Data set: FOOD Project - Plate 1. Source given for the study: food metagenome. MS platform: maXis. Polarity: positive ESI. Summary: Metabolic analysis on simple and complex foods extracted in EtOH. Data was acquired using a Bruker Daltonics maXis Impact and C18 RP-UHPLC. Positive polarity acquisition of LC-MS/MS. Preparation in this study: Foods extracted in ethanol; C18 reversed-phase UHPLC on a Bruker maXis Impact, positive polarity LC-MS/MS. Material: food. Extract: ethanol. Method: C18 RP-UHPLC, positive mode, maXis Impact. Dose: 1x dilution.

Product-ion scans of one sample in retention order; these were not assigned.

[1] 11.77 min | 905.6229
{"mass_to_charge": [133.0862, 177.1140, 283.2632, 284.2658, 311.2956, 312.2987, 437.2351, 841.5587, 842.0602, 905.6157], "intensity": [130, 67, 994, 110, 999, 167, 69, 90, 85, 75]}

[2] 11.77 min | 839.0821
{"mass_to_charge": [89.0599, 133.0867, 239.2339, 283.2637, 284.2644, 285.2687, 311.2968, 312.2966, 481.2649], "intensity": [48, 104, 67, 999, 287, 57, 881, 293, 55]}

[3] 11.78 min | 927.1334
{"mass_to_charge": [133.0862, 283.2632, 284.2675, 311.2943, 312.2986, 481.2638, 841.5609, 842.0655, 842.5732, 863.5767], "intensity": [104, 999, 189, 878, 247, 101, 92, 69, 90, 124]}

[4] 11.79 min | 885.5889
{"mass_to_charge": [133.0865, 283.2640, 284.2675, 311.2960, 312.2973, 437.2373, 819.5432, 820.0496, 820.5537, 885.5869], "intensity": [12, 143, 25, 154, 35, 11, 10, 12, 9, 999]}

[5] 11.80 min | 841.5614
{"mass_to_charge": [95.0854, 133.0840, 283.2635, 284.2701, 285.2629, 311.2967, 312.2964, 349.1843, 841.5613], "intensity": [8, 9, 159, 26, 7, 143, 23, 7, 999]}

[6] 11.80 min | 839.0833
{"mass_to_charge": [81.0716, 95.0849, 133.0864, 239.2354, 283.2629, 284.2678, 311.2959, 312.2978, 437.2290, 481.2569], "intensity": [49, 62, 78, 45, 894, 173, 999, 249, 65, 49]}

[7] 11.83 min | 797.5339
{"mass_to_charge": [283.2638, 284.2681, 311.2967, 797.5359], "intensity": [108, 35, 152, 999]}

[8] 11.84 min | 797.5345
{"mass_to_charge": [283.2646, 284.2663, 311.2974, 312.2993, 416.2605, 797.5358], "intensity": [120, 24, 103, 61, 21, 999]}

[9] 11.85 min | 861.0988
{"mass_to_charge": [177.1134, 283.2648, 284.2709, 311.2959, 312.2994, 331.1830, 775.5281, 797.5380, 798.0398], "intensity": [61, 999, 162, 657, 222, 55, 57, 89, 69]}

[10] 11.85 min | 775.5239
{"mass_to_charge": [283.2663, 311.2931, 312.3004, 775.5251], "intensity": [164, 102, 47, 999]}

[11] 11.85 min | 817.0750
{"mass_to_charge": [283.2643, 284.2575, 311.2961, 312.2961], "intensity": [999, 119, 924, 236]}

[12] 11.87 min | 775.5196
{"mass_to_charge": [283.2681, 311.2955, 775.5198], "intensity": [77, 94, 999]}

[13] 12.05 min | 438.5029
{"mass_to_charge": [436.4923, 438.5019], "intensity": [104, 999]}

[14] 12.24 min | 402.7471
{"mass_to_charge": [136.9308, 154.9420, 172.9542, 190.9627, 228.9795, 367.1945, 368.1967, 369.2091, 370.2100, 387.2252], "intensity": [129, 174, 171, 154, 170, 999, 222, 577, 149, 294]}

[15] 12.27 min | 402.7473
{"mass_to_charge": [154.9416, 172.9518, 190.9653, 228.9796, 367.1938, 368.1961, 369.2090, 370.2159, 385.2077, 387.2281], "intensity": [172, 182, 156, 158, 999, 269, 372, 158, 107, 120]}

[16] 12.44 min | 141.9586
{"mass_to_charge": [72.9359, 90.9500, 97.9694, 112.0216, 113.0289, 113.9634, 118.9434, 126.0341, 131.9732, 136.9534], "intensity": [88, 90, 101, 340, 999, 84, 132, 406, 79, 100]}
